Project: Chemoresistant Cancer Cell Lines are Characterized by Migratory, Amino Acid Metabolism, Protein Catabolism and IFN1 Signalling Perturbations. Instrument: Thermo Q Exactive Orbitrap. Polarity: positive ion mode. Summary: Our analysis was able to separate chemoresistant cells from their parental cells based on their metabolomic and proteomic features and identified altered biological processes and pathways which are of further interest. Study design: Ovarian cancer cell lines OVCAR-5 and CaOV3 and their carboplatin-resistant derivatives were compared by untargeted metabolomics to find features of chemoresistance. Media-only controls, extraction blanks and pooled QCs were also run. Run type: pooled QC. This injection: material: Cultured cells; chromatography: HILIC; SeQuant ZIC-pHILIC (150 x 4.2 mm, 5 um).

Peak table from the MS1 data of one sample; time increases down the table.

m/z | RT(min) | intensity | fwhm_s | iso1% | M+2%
480.7467 | 15.62 | 1.5e6 | 8 | - | -
510.7666 | 15.62 | 1.4e6 | 5 | - | -
734.6904 | 15.62 | 1.4e6 | 5 | - | -
594.7474 | 15.62 | 1.3e6 | 5 | - | -
818.6716 | 15.62 | 1.3e6 | 5 | - | -
878.6270 | 15.62 | 1.3e6 | 5 | - | -
528.7524 | 15.62 | 1.3e6 | 5 | - | -
466.7523 | 15.62 | 1.2e6 | 5 | - | -
792.6486 | 15.62 | 1.2e6 | 5 | - | -
820.6714 | 15.62 | 1.2e6 | 4 | - | -
412.7891 | 15.62 | 1.2e6 | 5 | - | -
708.6666 | 15.62 | 1.1e6 | 5 | - | -
648.7111 | 15.62 | 1.1e6 | 5 | - | -
135.0030 | 15.62 | 1.1e6 | 27 | - | -
736.6879 | 15.62 | 1.1e6 | 4 | - | -
850.6068 | 15.62 | 1.1e6 | 4 | - | -
346.8158 | 15.62 | 1.1e6 | 6 | - | -
588.7079 | 15.62 | 1.1e6 | 5 | - | -
910.5631 | 15.62 | 1.1e6 | 5 | - | -
794.6469 | 15.62 | 1.1e6 | 4 | - | -
672.6900 | 15.62 | 1.1e6 | 5 | - | -
710.6641 | 15.62 | 1.1e6 | 5 | - | -
852.6038 | 15.62 | 1.0e6 | 5 | - | -
876.6301 | 15.62 | 1.0e6 | 6 | - | -
250.9094 | 15.62 | 9.7e5 | 7 | - | -
678.7302 | 15.62 | 9.7e5 | 5 | - | -
532.7488 | 15.62 | 9.2e5 | 5 | - | -
962.6075 | 15.62 | 8.9e5 | 4 | - | -
470.7462 | 15.62 | 8.5e5 | 6 | - | -
126.0221 | 15.63 | 5.6e6 | 12 | - | -
188.9093 | 15.63 | 5.2e6 | 9 | - | -
330.8499 | 15.63 | 4.5e6 | 5 | - | -
410.7903 | 15.63 | 3.1e6 | 6 | - | -
618.7733 | 15.63 | 2.9e6 | 5 | - | -
306.8710 | 15.63 | 2.9e6 | 7 | - | -
616.7760 | 15.63 | 2.8e6 | 5 | - | -
532.7945 | 15.63 | 2.8e6 | 5 | - | -
534.7920 | 15.63 | 2.7e6 | 5 | - | -
470.7940 | 15.63 | 2.5e6 | 5 | - | -
472.7913 | 15.63 | 2.5e6 | 5 | - | -
362.7426 | 15.63 | 2.4e6 | 58 | - | -
399.1443 | 15.63 | 2.2e6 | 4 | - | -
676.7319 | 15.63 | 2.0e6 | 5 | - | -
206.0554 | 15.63 | 1.9e6 | 24 | - | -
392.8506 | 15.63 | 1.8e6 | 7 | - | -
640.7556 | 15.63 | 1.7e6 | 5 | - | -
700.7612 | 15.63 | 1.7e6 | 5 | - | -
760.7149 | 15.63 | 1.6e6 | 5 | - | -
702.7559 | 15.63 | 1.6e6 | 5 | - | -
844.6950 | 15.63 | 1.6e6 | 5 | - | -
556.7748 | 15.63 | 1.5e6 | 5 | - | -
902.6553 | 15.63 | 1.5e6 | 4 | - | -
758.7183 | 15.63 | 1.4e6 | 5 | - | -
926.6822 | 15.63 | 1.3e6 | 4 | - | -
928.6783 | 15.63 | 1.3e6 | 4 | - | -
248.8648 | 15.63 | 1.3e6 | 7 | - | -
614.7323 | 15.63 | 1.3e6 | 5 | - | -
612.7346 | 15.63 | 1.1e6 | 5 | - | -
986.6355 | 15.63 | 1.1e6 | 5 | - | -
452.8070 | 15.63 | 1.0e6 | 5 | - | -
450.7827 | 15.63 | 9.6e5 | 5 | - | -
698.7126 | 15.63 | 9.4e5 | 5 | - | -
492.7762 | 15.63 | 9.0e5 | 4 | - | -
198.0851 | 15.63 | 8.8e5 | 12 | - | -
390.8047 | 15.63 | 8.2e5 | 6 | - | -
474.7897 | 15.63 | 8.1e5 | 5 | - | -
474.8359 | 15.65 | 5.3e6 | 6 | - | -
352.8316 | 15.65 | 5.1e6 | 6 | - | -
476.8330 | 15.65 | 3.8e6 | 5 | - | -
558.8177 | 15.65 | 3.6e6 | 5 | - | -
390.8274 | 15.65 | 3.5e6 | 5 | - | -
412.8354 | 15.65 | 3.5e6 | 6 | - | -
390.8533 | 15.65 | 3.5e6 | 6 | - | -
496.8195 | 15.65 | 3.5e6 | 5 | - | -
580.8002 | 15.65 | 2.9e6 | 5 | - | -
456.7990 | 15.65 | 2.9e6 | 5 | - | -
664.7824 | 15.65 | 2.7e6 | 5 | - | -
248.9124 | 15.65 | 2.7e6 | 8 | - | -
414.8324 | 15.65 | 2.6e6 | 6 | - | -
644.7976 | 15.65 | 2.6e6 | 5 | - | -
392.8245 | 15.65 | 2.4e6 | 5 | - | -
560.8154 | 15.65 | 2.3e6 | 5 | - | -
498.8171 | 15.65 | 2.2e6 | 5 | - | -
128.9433 | 15.65 | 2.1e6 | 6 | - | -
434.8171 | 15.65 | 2.0e6 | 5 | - | -
784.7436 | 15.65 | 1.9e6 | 4 | - | -
458.7962 | 15.65 | 1.8e6 | 5 | - | -
952.7054 | 15.65 | 1.8e6 | 4 | - | -
786.7396 | 15.65 | 1.7e6 | 5 | - | -
870.7205 | 15.65 | 1.7e6 | 4 | - | -
638.7580 | 15.65 | 1.6e6 | 5 | - | -
554.7774 | 15.65 | 1.5e6 | 5 | - | -
868.7233 | 15.65 | 1.5e6 | 5 | - | -
334.8908 | 15.65 | 1.4e6 | 7 | - | -
1012.6598 | 15.65 | 1.3e6 | 4 | - | -
267.9369 | 15.65 | 1.3e6 | 6 | - | -
436.8143 | 15.65 | 1.3e6 | 7 | - | -
954.7017 | 15.65 | 1.3e6 | 5 | - | -
722.7412 | 15.65 | 1.2e6 | 5 | - | -
842.7013 | 15.65 | 1.1e6 | 4 | - | -
602.7828 | 15.65 | 1.1e6 | 5 | - | -
288.8570 | 15.65 | 1.1e6 | 6 | - | -
518.7999 | 15.65 | 9.8e5 | 5 | - | -
514.7575 | 15.65 | 9.2e5 | 4 | - | -
808.7214 | 15.65 | 9.2e5 | 4 | - | -
448.7861 | 15.65 | 9.1e5 | 5 | - | -
724.7391 | 15.65 | 8.7e5 | 5 | - | -
620.7707 | 15.65 | 8.2e5 | 5 | - | -
332.8946 | 15.66 | 4.9e6 | 7 | - | -
272.8912 | 15.66 | 3.7e6 | 7 | - | -
642.7999 | 15.66 | 3.4e6 | 6 | - | -
356.8734 | 15.66 | 3.3e6 | 6 | - | -
726.7850 | 15.66 | 2.6e6 | 5 | - | -
810.7678 | 15.66 | 2.4e6 | 5 | - | -
666.7792 | 15.66 | 2.1e6 | 5 | - | -
748.7650 | 15.66 | 2.1e6 | 4 | - | -
812.7611 | 15.66 | 2.0e6 | 5 | - | -
894.7483 | 15.66 | 1.8e6 | 5 | - | -
978.7299 | 15.66 | 1.8e6 | 5 | - | -
582.7970 | 15.66 | 1.7e6 | 5 | - | -
1062.7117 | 15.66 | 1.5e6 | 5 | - | -
896.7459 | 15.66 | 1.4e6 | 4 | - | -
750.7605 | 15.66 | 1.3e6 | 5 | - | -
1038.6851 | 15.66 | 1.2e6 | 5 | - | -
728.7799 | 15.66 | 1.2e6 | 5 | - | -
1036.6864 | 15.66 | 1.2e6 | 4 | - | -
120.0033 | 15.66 | 1.1e6 | 11 | - | -
1064.7068 | 15.66 | 1.1e6 | 4 | - | -
832.7469 | 15.66 | 1.1e6 | 4 | - | -
283.9260 | 15.66 | 9.0e5 | 5 | - | -
668.8240 | 15.68 | 5.5e6 | 6 | 10 | 32
376.8586 | 15.68 | 5.1e6 | 7 | - | -
606.8240 | 15.68 | 5.0e6 | 6 | - | -
416.8771 | 15.68 | 4.7e6 | 6 | - | -
460.8411 | 15.68 | 4.0e6 | 6 | - | -
334.8660 | 15.68 | 2.5e6 | 7 | - | -
438.8328 | 15.68 | 2.5e6 | 7 | - | -
400.8370 | 15.68 | 2.3e6 | 6 | - | -
440.8569 | 15.68 | 2.1e6 | 6 | - | -
544.8268 | 15.68 | 2.1e6 | 6 | - | -
378.8556 | 15.68 | 1.9e6 | 6 | - | -
462.8386 | 15.68 | 1.9e6 | 5 | - | -
524.8396 | 15.68 | 1.8e6 | 7 | - | -
692.8038 | 15.68 | 1.7e6 | 6 | - | -
418.8739 | 15.68 | 1.7e6 | 6 | - | -
608.8215 | 15.68 | 1.5e6 | 7 | - | -
482.8229 | 15.68 | 1.4e6 | 5 | - | -
980.7278 | 15.68 | 1.4e6 | 5 | - | -
754.8017 | 15.68 | 1.4e6 | 6 | - | -
1026.7340 | 15.68 | 1.4e6 | 6 | - | -
566.8052 | 15.68 | 1.2e6 | 5 | - | -
776.7886 | 15.68 | 1.2e6 | 6 | - | -
323.9184 | 15.68 | 1.1e6 | 5 | - | -
944.7584 | 15.68 | 1.0e6 | 5 | - | -
834.7465 | 15.68 | 1.0e6 | 5 | - | -
333.9091 | 15.68 | 9.6e5 | 6 | - | -
367.9082 | 15.68 | 9.1e5 | 5 | - | -
235.9220 | 15.68 | 8.3e5 | 5 | - | -
690.8052 | 15.69 | 5.0e6 | 5 | - | -
752.8060 | 15.69 | 4.1e6 | 5 | - | -
774.7877 | 15.69 | 3.9e6 | 5 | - | -
176.1031 | 15.69 | 3.9e6 | 13 | - | -
209.9788 | 15.69 | 3.7e6 | 8 | - | -
1004.7543 | 15.69 | 3.3e6 | 6 | - | -
836.7878 | 15.69 | 3.3e6 | 7 | - | -
920.7712 | 15.69 | 2.5e6 | 7 | - | -
275.9505 | 15.69 | 2.3e6 | 7 | - | -
858.7689 | 15.69 | 2.2e6 | 7 | 33 | 53
628.8056 | 15.69 | 2.0e6 | 6 | - | -
1194.7002 | 15.69 | 2.0e6 | 5 | - | -
504.8044 | 15.69 | 1.9e6 | 7 | - | -
1110.7185 | 15.69 | 1.8e6 | 6 | - | -
1088.7350 | 15.69 | 1.8e6 | 6 | - | -
942.7527 | 15.69 | 1.5e6 | 5 | - | -
838.7854 | 15.69 | 1.4e6 | 6 | - | -
315.9425 | 15.69 | 1.4e6 | 8 | - | -
922.7666 | 15.69 | 1.4e6 | 5 | - | -
1006.7527 | 15.69 | 1.3e6 | 5 | - | -
712.7882 | 15.69 | 1.2e6 | 6 | - | -
787.8054 | 15.69 | 1.2e6 | 5 | 61 | -
650.7852 | 15.69 | 1.0e6 | 5 | - | -
513.8912 | 15.69 | 1.0e6 | 5 | - | -
630.8036 | 15.69 | 9.7e5 | 5 | - | -
156.9848 | 15.69 | 9.4e5 | 21 | - | -
1112.7205 | 15.69 | 8.9e5 | 8 | - | -
796.7706 | 15.69 | 8.8e5 | 6 | - | -
487.8697 | 15.71 | 1.4e6 | 28 | - | -
159.0764 | 15.71 | 1.2e6 | 15 | - | -
225.9675 | 15.71 | 1.1e6 | 10 | - | -
703.8273 | 15.71 | 1.1e6 | 6 | - | -
1172.7175 | 15.71 | 1.0e6 | 5 | - | -
359.9313 | 15.71 | 9.1e5 | 5 | - | -
871.7867 | 15.71 | 9.1e5 | 9 | - | -
389.8906 | 15.71 | 8.1e5 | 5 | - | -
539.9155 | 15.72 | 3.5e6 | 9 | - | -
265.9598 | 15.72 | 3.3e6 | 9 | - | -
128.9699 | 15.72 | 3.0e6 | 8 | - | -
128.9432 | 15.72 | 2.7e6 | 16 | - | -
875.8432 | 15.72 | 1.3e6 | 9 | - | -
589.8972 | 15.72 | 1.1e6 | 6 | - | -
